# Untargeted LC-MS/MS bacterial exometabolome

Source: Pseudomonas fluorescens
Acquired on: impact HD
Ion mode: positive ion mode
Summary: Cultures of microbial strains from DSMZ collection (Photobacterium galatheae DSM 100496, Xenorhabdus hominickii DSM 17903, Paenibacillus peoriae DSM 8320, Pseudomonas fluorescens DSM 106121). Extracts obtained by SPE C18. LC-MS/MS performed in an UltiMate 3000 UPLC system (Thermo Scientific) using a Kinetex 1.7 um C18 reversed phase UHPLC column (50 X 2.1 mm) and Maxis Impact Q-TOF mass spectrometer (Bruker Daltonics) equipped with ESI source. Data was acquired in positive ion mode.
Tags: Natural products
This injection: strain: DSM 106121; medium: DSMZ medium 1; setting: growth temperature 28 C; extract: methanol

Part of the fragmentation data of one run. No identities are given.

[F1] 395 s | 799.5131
279.138 : 7, 407.231 : 28, 408.235 : 7, 488.293 : 23, 489.296 : 6, 663.410 : 15, 664.411 : 5, 732.472 : 14, 733.473 : 6, 799.514 : 100

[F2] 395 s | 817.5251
645.409 : 1, 651.408 : 1, 732.469 : 24, 733.474 : 11, 734.474 : 3, 736.486 : 1, 761.460 : 2, 762.460 : 1, 814.532 : 1, 817.525 : 100

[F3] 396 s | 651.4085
279.138 : 3, 593.330 : 4, 594.333 : 2, 595.341 : 5, 596.345 : 2, 649.393 : 62, 651.409 : 100

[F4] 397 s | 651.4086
279.137 : 3, 593.328 : 4, 594.328 : 1, 595.342 : 6, 596.346 : 2, 649.393 : 48, 651.409 : 100

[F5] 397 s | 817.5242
651.410 : 3, 732.468 : 16, 733.470 : 8, 734.481 : 2, 736.488 : 1, 761.459 : 2, 762.457 : 1, 814.532 : 2, 815.535 : 1, 817.524 : 100

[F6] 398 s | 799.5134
407.231 : 39, 408.233 : 11, 488.293 : 27, 489.296 : 7, 663.409 : 18, 664.411 : 9, 730.452 : 6, 732.471 : 17, 744.465 : 8, 799.512 : 100

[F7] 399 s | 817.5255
663.409 : 6, 664.414 : 7, 665.414 : 2, 732.469 : 23, 733.473 : 11, 734.474 : 2, 746.481 : 3, 761.447 : 2, 814.534 : 4, 817.524 : 100

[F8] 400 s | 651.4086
279.137 : 2, 337.089 : 2, 520.251 : 1, 593.329 : 3, 594.333 : 2, 595.344 : 6, 596.349 : 1, 649.393 : 52, 651.409 : 100

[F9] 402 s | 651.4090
184.863 : 1, 279.139 : 3, 337.088 : 2, 475.258 : 1, 521.262 : 2, 593.327 : 5, 595.350 : 5, 596.345 : 3, 649.393 : 40, 651.410 : 100

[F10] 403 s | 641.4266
187.046 : 27, 215.045 : 75, 233.057 : 41, 261.055 : 40, 263.071 : 27, 279.066 : 34, 289.126 : 100, 307.063 : 39, 317.122 : 77, 391.200 : 31

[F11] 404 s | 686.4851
215.045 : 25, 261.055 : 33, 289.125 : 83, 307.065 : 41, 317.123 : 100, 335.132 : 24, 363.204 : 46, 391.200 : 84, 392.204 : 25, 437.213 : 22

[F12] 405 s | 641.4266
215.044 : 66, 233.057 : 54, 243.041 : 36, 261.054 : 58, 279.067 : 36, 289.125 : 100, 307.066 : 52, 317.123 : 72, 391.201 : 39, 639.390 : 43

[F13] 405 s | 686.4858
261.057 : 34, 263.072 : 52, 279.067 : 43, 289.125 : 57, 307.065 : 85, 317.124 : 81, 335.137 : 33, 363.211 : 42, 391.201 : 100, 437.208 : 36

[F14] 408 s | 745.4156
194.974 : 13, 551.504 : 2, 663.410 : 100, 664.414 : 40, 665.420 : 9, 688.398 : 3

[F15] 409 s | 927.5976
219.098 : 5, 279.138 : 8, 379.184 : 2, 407.232 : 9, 408.237 : 2, 488.294 : 3, 616.380 : 8, 617.385 : 4, 663.410 : 6, 927.600 : 100

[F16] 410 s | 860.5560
802.480 : 1, 804.492 : 2, 805.497 : 1, 858.541 : 25, 860.556 : 100

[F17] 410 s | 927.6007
151.038 : 2, 219.097 : 3, 279.137 : 7, 298.121 : 3, 407.232 : 15, 408.233 : 3, 616.381 : 11, 617.385 : 3, 663.409 : 4, 927.600 : 100

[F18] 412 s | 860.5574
802.476 : 1, 804.492 : 2, 805.498 : 1, 858.542 : 27, 860.557 : 100

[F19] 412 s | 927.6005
219.099 : 4, 279.139 : 8, 298.122 : 5, 360.204 : 4, 407.231 : 18, 616.385 : 10, 663.410 : 6, 860.558 : 6, 861.564 : 4, 927.602 : 100

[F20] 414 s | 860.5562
777.485 : 1, 779.497 : 1, 802.481 : 1, 804.491 : 2, 805.494 : 1, 858.540 : 33, 860.556 : 100

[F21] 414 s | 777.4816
279.137 : 1, 367.094 : 1, 377.148 : 1, 649.367 : 1, 721.416 : 4, 722.418 : 1, 723.432 : 3, 724.438 : 1, 777.481 : 100

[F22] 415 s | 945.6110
407.233 : 2, 778.480 : 1, 779.492 : 3, 859.553 : 2, 860.555 : 23, 861.559 : 12, 862.565 : 5, 942.622 : 3, 943.617 : 2, 945.611 : 100

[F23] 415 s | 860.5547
777.481 : 2, 778.482 : 1, 779.496 : 4, 780.497 : 2, 802.477 : 1, 804.490 : 2, 858.540 : 53, 860.555 : 100

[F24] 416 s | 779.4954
721.415 : 3, 723.430 : 3, 724.437 : 1, 777.479 : 63, 779.495 : 100

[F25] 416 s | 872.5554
751.511 : 1, 791.496 : 6, 792.501 : 3, 793.498 : 1, 816.494 : 2, 817.490 : 1, 818.501 : 1, 872.556 : 100

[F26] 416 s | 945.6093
407.235 : 2, 779.496 : 5, 780.501 : 4, 860.556 : 15, 861.561 : 9, 862.559 : 3, 864.555 : 3, 941.617 : 2, 942.620 : 3, 945.609 : 100

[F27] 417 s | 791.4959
735.433 : 4, 736.435 : 1, 791.496 : 100

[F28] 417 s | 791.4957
735.432 : 4, 736.431 : 2, 791.496 : 100

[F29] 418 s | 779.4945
721.410 : 3, 722.423 : 2, 723.434 : 4, 777.480 : 75, 779.495 : 100

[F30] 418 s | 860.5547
777.481 : 5, 778.482 : 2, 779.495 : 10, 780.502 : 5, 791.496 : 9, 792.499 : 4, 802.476 : 1, 804.490 : 2, 858.540 : 40, 860.555 : 100

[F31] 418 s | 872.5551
791.497 : 17, 792.500 : 8, 793.501 : 2, 816.490 : 2, 817.492 : 1, 818.500 : 1, 872.555 : 100

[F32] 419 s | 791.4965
735.432 : 4, 736.436 : 2, 791.497 : 100

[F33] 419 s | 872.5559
791.497 : 24, 792.500 : 11, 793.504 : 3, 816.491 : 2, 817.498 : 1, 818.505 : 1, 872.557 : 100

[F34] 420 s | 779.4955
721.415 : 2, 722.419 : 1, 723.429 : 4, 724.434 : 1, 777.481 : 36, 779.496 : 100

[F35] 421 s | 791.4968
735.433 : 4, 736.436 : 2, 791.497 : 100

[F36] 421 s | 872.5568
791.497 : 100, 792.500 : 48, 793.506 : 12, 872.556 : 81

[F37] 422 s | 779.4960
333.076 : 1, 721.415 : 3, 722.415 : 1, 723.438 : 2, 724.441 : 2, 777.479 : 49, 779.495 : 100

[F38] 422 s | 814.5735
333.084 : 83, 351.096 : 53, 379.092 : 100, 389.150 : 89, 435.158 : 59, 445.216 : 85, 463.229 : 37, 519.291 : 73, 565.298 : 66, 814.569 : 35

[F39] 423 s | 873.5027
791.496 : 100, 792.500 : 47, 793.504 : 12, 794.506 : 2

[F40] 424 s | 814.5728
269.063 : 59, 333.082 : 58, 343.141 : 64, 351.092 : 60, 371.135 : 60, 379.090 : 100, 389.148 : 59, 417.219 : 84, 445.214 : 75, 519.290 : 100

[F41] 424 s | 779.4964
184.861 : 1, 322.148 : 1, 346.777 : 1, 619.409 : 1, 721.418 : 1, 722.481 : 1, 723.438 : 3, 725.443 : 2, 777.478 : 20, 779.496 : 100

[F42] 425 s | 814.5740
269.060 : 98, 333.083 : 42, 343.142 : 85, 379.091 : 60, 389.148 : 48, 417.219 : 100, 445.216 : 79, 491.295 : 65, 519.291 : 63, 520.295 : 44

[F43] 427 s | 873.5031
791.497 : 100, 792.502 : 47, 793.503 : 11, 794.508 : 3

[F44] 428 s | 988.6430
217.078 : 2, 791.500 : 3, 792.504 : 1, 793.488 : 1, 932.588 : 1, 933.584 : 1, 986.628 : 31, 988.643 : 100

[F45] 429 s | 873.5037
119.045 : 2, 791.497 : 100, 792.501 : 54, 793.506 : 12, 794.504 : 2

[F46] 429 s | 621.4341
184.860 : 3, 393.962 : 2, 475.988 : 3, 477.982 : 4, 540.003 : 12, 558.012 : 4, 563.357 : 2, 565.369 : 4, 619.419 : 50, 621.433 : 100

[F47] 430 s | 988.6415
217.079 : 1, 791.502 : 1, 932.579 : 1, 986.626 : 26, 988.642 : 100

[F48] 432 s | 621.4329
184.858 : 2, 351.947 : 2, 415.968 : 3, 475.982 : 2, 477.982 : 5, 540.003 : 11, 558.015 : 4, 563.355 : 2, 619.417 : 31, 621.434 : 100

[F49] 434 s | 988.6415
905.569 : 2, 907.586 : 3, 908.588 : 1, 932.571 : 1, 933.581 : 1, 986.627 : 42, 988.642 : 100

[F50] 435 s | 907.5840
247.143 : 1, 851.520 : 1, 905.567 : 35, 907.582 : 100

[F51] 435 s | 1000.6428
337.091 : 4, 685.427 : 1, 919.583 : 4, 920.587 : 2, 921.598 : 1, 944.598 : 1, 1000.644 : 100

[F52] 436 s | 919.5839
863.517 : 2, 864.518 : 1, 919.583 : 100

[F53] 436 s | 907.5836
851.520 : 1, 852.530 : 1, 853.538 : 1, 905.568 : 30, 907.582 : 100

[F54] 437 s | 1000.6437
337.092 : 2, 685.437 : 1, 919.586 : 7, 920.587 : 4, 921.592 : 2, 944.580 : 1, 1000.642 : 100

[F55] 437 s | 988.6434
905.568 : 6, 906.570 : 4, 907.583 : 21, 908.589 : 9, 909.591 : 3, 919.582 : 7, 920.587 : 6, 921.595 : 2, 986.627 : 40, 988.641 : 100

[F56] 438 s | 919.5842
863.523 : 2, 864.527 : 1, 919.585 : 100

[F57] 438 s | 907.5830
124.047 : 1, 247.145 : 1, 767.482 : 1, 851.512 : 1, 852.519 : 1, 905.568 : 20, 907.583 : 100

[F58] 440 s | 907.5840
767.491 : 1, 851.520 : 1, 852.521 : 1, 905.569 : 16, 907.583 : 100

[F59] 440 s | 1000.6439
337.090 : 4, 919.582 : 49, 920.587 : 27, 921.590 : 7, 922.602 : 2, 1000.644 : 100

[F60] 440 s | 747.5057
181.966 : 3, 194.976 : 3, 587.548 : 1, 689.414 : 2, 691.441 : 3, 692.448 : 2, 693.449 : 1, 694.452 : 1, 745.489 : 32, 747.506 : 100

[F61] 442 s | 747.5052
181.965 : 3, 194.976 : 2, 279.138 : 1, 686.448 : 1, 689.428 : 1, 691.444 : 3, 692.442 : 1, 693.451 : 1, 745.491 : 28, 747.506 : 100

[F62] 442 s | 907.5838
124.047 : 1, 244.934 : 1, 247.144 : 3, 551.496 : 1, 685.436 : 2, 728.521 : 1, 747.510 : 1, 851.517 : 2, 905.568 : 17, 907.584 : 100

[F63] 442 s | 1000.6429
337.089 : 3, 919.582 : 100, 920.586 : 57, 921.591 : 17, 922.586 : 3, 1000.643 : 81

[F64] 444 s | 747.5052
181.965 : 1, 184.858 : 1, 194.976 : 1, 690.428 : 1, 691.437 : 3, 692.443 : 1, 693.448 : 1, 745.416 : 1, 745.491 : 24, 747.505 : 100

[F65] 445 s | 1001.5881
337.088 : 5, 919.583 : 100, 920.589 : 51, 921.589 : 17, 922.596 : 3

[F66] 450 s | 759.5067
156.914 : 1, 181.051 : 1, 184.858 : 1, 268.978 : 1, 295.134 : 1, 495.202 : 1, 703.450 : 4, 704.443 : 2, 705.456 : 1, 759.506 : 100

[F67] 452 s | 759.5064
100.068 : 1, 184.859 : 1, 295.128 : 1, 703.444 : 3, 704.448 : 1, 705.448 : 1, 706.467 : 1, 757.564 : 1, 757.617 : 1, 759.505 : 100

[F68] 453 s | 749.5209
181.964 : 1, 691.443 : 1, 693.453 : 5, 694.455 : 2, 746.492 : 2, 747.505 : 38, 749.521 : 100

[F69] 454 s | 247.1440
80.900 : 10, 82.895 : 7, 104.947 : 12, 107.015 : 5, 124.047 : 100, 125.051 : 13, 148.051 : 19, 149.051 : 9, 165.080 : 8, 184.861 : 11

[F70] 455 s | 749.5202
88.065 : 1, 181.965 : 3, 198.947 : 1, 423.173 : 1, 685.430 : 1, 693.456 : 5, 694.464 : 2, 746.497 : 1, 747.505 : 32, 749.521 : 100

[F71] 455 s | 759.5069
100.067 : 1, 102.084 : 1, 186.964 : 1, 497.268 : 1, 655.427 : 1, 703.456 : 2, 704.450 : 1, 705.451 : 4, 706.471 : 2, 759.504 : 100

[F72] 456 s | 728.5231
120.926 : 3, 551.498 : 12, 552.501 : 5, 573.483 : 6, 574.491 : 4, 671.465 : 8, 672.465 : 3, 685.438 : 100, 686.442 : 46, 687.445 : 10

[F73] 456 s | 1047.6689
385.171 : 1, 991.603 : 1, 1047.670 : 100

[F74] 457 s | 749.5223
88.065 : 2, 181.965 : 3, 194.977 : 2, 198.947 : 4, 587.541 : 1, 685.436 : 2, 693.452 : 4, 694.460 : 3, 747.506 : 25, 749.522 : 100

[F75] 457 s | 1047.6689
383.162 : 1, 991.618 : 1, 1047.669 : 100

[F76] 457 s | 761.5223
100.067 : 1, 102.084 : 2, 132.948 : 1, 519.255 : 1, 685.437 : 2, 703.430 : 1, 705.456 : 3, 706.457 : 1, 759.505 : 39, 761.521 : 100

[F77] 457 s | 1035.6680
977.603 : 1, 1033.494 : 1, 1033.652 : 40, 1035.668 : 100

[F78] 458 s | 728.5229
120.926 : 4, 551.501 : 8, 552.501 : 4, 573.483 : 8, 574.487 : 4, 671.463 : 7, 672.468 : 4, 685.437 : 100, 686.441 : 48, 687.446 : 12

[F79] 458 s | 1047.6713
991.607 : 1, 1047.672 : 100

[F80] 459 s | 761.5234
102.082 : 2, 184.859 : 1, 299.045 : 1, 519.262 : 2, 685.438 : 2, 703.437 : 2, 705.453 : 3, 758.585 : 1, 759.510 : 30, 761.523 : 100

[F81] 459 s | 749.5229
88.064 : 3, 181.965 : 10, 198.947 : 5, 519.266 : 4, 587.552 : 5, 685.440 : 9, 693.458 : 5, 694.456 : 4, 747.510 : 25, 749.523 : 100

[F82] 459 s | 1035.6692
1033.655 : 32, 1035.671 : 100

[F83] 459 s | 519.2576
104.948 : 4, 123.002 : 3, 123.075 : 3, 156.954 : 2, 184.859 : 4, 186.964 : 2, 444.373 : 2, 517.301 : 2, 517.461 : 5, 519.258 : 100

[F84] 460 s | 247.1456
80.899 : 6, 82.895 : 5, 83.012 : 8, 104.948 : 10, 107.018 : 13, 124.047 : 100, 125.049 : 6, 148.055 : 18, 165.084 : 10, 184.859 : 14

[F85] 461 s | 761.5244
102.085 : 1, 175.003 : 1, 497.271 : 1, 685.438 : 2, 704.436 : 1, 705.454 : 3, 759.422 : 1, 759.507 : 19, 759.588 : 1, 761.524 : 100

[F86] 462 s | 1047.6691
991.615 : 1, 1047.670 : 100

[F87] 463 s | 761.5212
100.067 : 3, 102.083 : 3, 244.932 : 3, 299.041 : 2, 497.282 : 3, 685.435 : 7, 705.450 : 5, 759.501 : 11, 759.567 : 3, 761.519 : 100

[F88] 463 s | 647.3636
181.051 : 1, 184.857 : 1, 193.058 : 1, 211.068 : 1, 219.110 : 1, 337.090 : 1, 587.547 : 4, 645.348 : 2, 645.409 : 1, 647.365 : 100

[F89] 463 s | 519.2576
104.947 : 4, 123.000 : 3, 123.077 : 3, 175.002 : 3, 176.034 : 4, 184.859 : 3, 186.962 : 4, 444.371 : 2, 517.378 : 3, 519.258 : 100

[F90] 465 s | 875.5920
217.079 : 1, 247.146 : 1, 685.432 : 1, 817.510 : 1, 819.531 : 2, 820.521 : 1, 821.527 : 1, 873.577 : 22, 873.690 : 1, 875.593 : 100

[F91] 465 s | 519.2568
104.950 : 6, 184.860 : 2, 186.967 : 3, 235.108 : 3, 444.382 : 4, 446.397 : 3, 516.371 : 2, 517.368 : 5, 517.461 : 4, 519.257 : 100

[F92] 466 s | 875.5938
124.043 : 1, 217.079 : 1, 295.130 : 1, 429.259 : 1, 685.443 : 1, 817.514 : 1, 819.523 : 2, 820.524 : 1, 873.581 : 19, 875.594 : 100

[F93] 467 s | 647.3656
175.004 : 3, 244.929 : 2, 337.102 : 3, 587.557 : 5, 588.545 : 3, 608.423 : 14, 609.418 : 4, 645.319 : 2, 645.502 : 3, 647.366 : 100

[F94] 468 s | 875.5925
217.079 : 1, 819.538 : 1, 821.542 : 1, 873.578 : 17, 875.592 : 100

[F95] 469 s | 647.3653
132.949 : 2, 176.033 : 2, 266.868 : 3, 565.337 : 2, 587.550 : 3, 608.419 : 13, 609.425 : 10, 645.382 : 2, 645.538 : 6, 647.366 : 100

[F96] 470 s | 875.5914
217.079 : 2, 685.443 : 1, 817.505 : 1, 819.531 : 2, 820.522 : 1, 821.535 : 1, 822.541 : 1, 873.576 : 13, 875.592 : 100

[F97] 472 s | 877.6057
217.078 : 3, 873.576 : 3, 874.579 : 7, 875.590 : 98, 877.606 : 100

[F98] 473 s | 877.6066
217.079 : 3, 821.546 : 2, 873.575 : 2, 874.579 : 4, 875.591 : 61, 877.608 : 100

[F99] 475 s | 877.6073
217.047 : 1, 217.077 : 3, 819.524 : 1, 821.544 : 1, 873.589 : 1, 874.581 : 2, 875.593 : 40, 877.607 : 100

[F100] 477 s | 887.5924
235.106 : 1, 246.930 : 1, 259.064 : 1, 325.157 : 2, 832.532 : 1, 884.672 : 1, 885.602 : 1, 887.592 : 100

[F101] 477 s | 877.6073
217.043 : 1, 217.078 : 2, 218.085 : 1, 821.541 : 2, 873.586 : 1, 874.589 : 2, 875.592 : 39, 877.607 : 100

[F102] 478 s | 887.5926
104.947 : 1, 160.981 : 1, 209.053 : 1, 229.115 : 1, 365.183 : 1, 543.333 : 1, 831.519 : 2, 833.532 : 1, 887.593 : 100

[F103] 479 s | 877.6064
123.001 : 1, 186.967 : 1, 217.046 : 2, 217.079 : 6, 268.980 : 1, 293.121 : 1, 821.544 : 1, 821.594 : 1, 875.594 : 33, 877.607 : 100

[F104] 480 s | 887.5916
176.034 : 2, 184.857 : 1, 433.205 : 2, 477.209 : 2, 685.434 : 2, 750.510 : 1, 833.548 : 2, 885.479 : 1, 887.594 : 100

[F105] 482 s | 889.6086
156.926 : 1, 229.115 : 1, 237.085 : 1, 750.513 : 2, 831.513 : 2, 833.548 : 1, 834.543 : 2, 887.592 : 60, 889.608 : 100

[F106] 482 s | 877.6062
186.963 : 2, 217.019 : 2, 217.045 : 4, 217.079 : 11, 465.204 : 2, 685.441 : 2, 821.543 : 2, 822.549 : 2, 875.593 : 27, 877.607 : 100

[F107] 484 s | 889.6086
181.050 : 1, 184.863 : 1, 309.149 : 1, 750.505 : 1, 833.541 : 2, 834.547 : 1, 835.530 : 1, 887.596 : 42, 887.714 : 2, 889.607 : 100

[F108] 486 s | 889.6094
186.966 : 1, 191.005 : 1, 268.977 : 2, 353.142 : 1, 503.274 : 1, 750.493 : 2, 833.538 : 1, 887.595 : 21, 889.607 : 100

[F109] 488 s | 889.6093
132.953 : 3, 160.988 : 2, 201.061 : 2, 229.117 : 4, 235.066 : 2, 887.592 : 19, 887.660 : 2, 889.607 : 100

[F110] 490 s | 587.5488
104.951 : 2, 162.017 : 2, 175.001 : 2, 181.051 : 2, 237.089 : 3, 253.118 : 2, 519.263 : 6, 529.390 : 2, 585.450 : 20, 587.548 : 100

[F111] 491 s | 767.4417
102.085 : 10, 181.054 : 4, 186.965 : 4, 198.948 : 3, 367.163 : 3, 519.258 : 8, 685.438 : 100, 686.440 : 45, 687.443 : 11, 765.419 : 5

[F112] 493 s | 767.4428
102.083 : 11, 519.256 : 4, 685.437 : 100, 686.444 : 44, 687.446 : 8, 688.454 : 3

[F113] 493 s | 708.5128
146.967 : 10, 495.263 : 60, 496.259 : 23, 551.324 : 92, 551.505 : 16, 552.328 : 28, 607.391 : 100, 608.391 : 41, 663.453 : 95, 664.457 : 64

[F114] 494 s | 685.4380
685.438 : 100

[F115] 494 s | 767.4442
102.083 : 6, 685.438 : 100, 686.443 : 45, 687.445 : 12, 688.443 : 3

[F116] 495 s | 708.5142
495.259 : 79, 496.266 : 22, 551.326 : 100, 552.329 : 41, 607.391 : 93, 608.395 : 35, 609.394 : 13, 663.455 : 67, 664.461 : 45, 665.466 : 12

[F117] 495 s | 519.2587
123.002 : 2, 123.077 : 3, 268.980 : 2, 435.265 : 2, 444.383 : 2, 459.301 : 2, 517.296 : 2, 517.367 : 4, 517.461 : 2, 519.257 : 100

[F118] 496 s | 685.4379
685.438 : 100
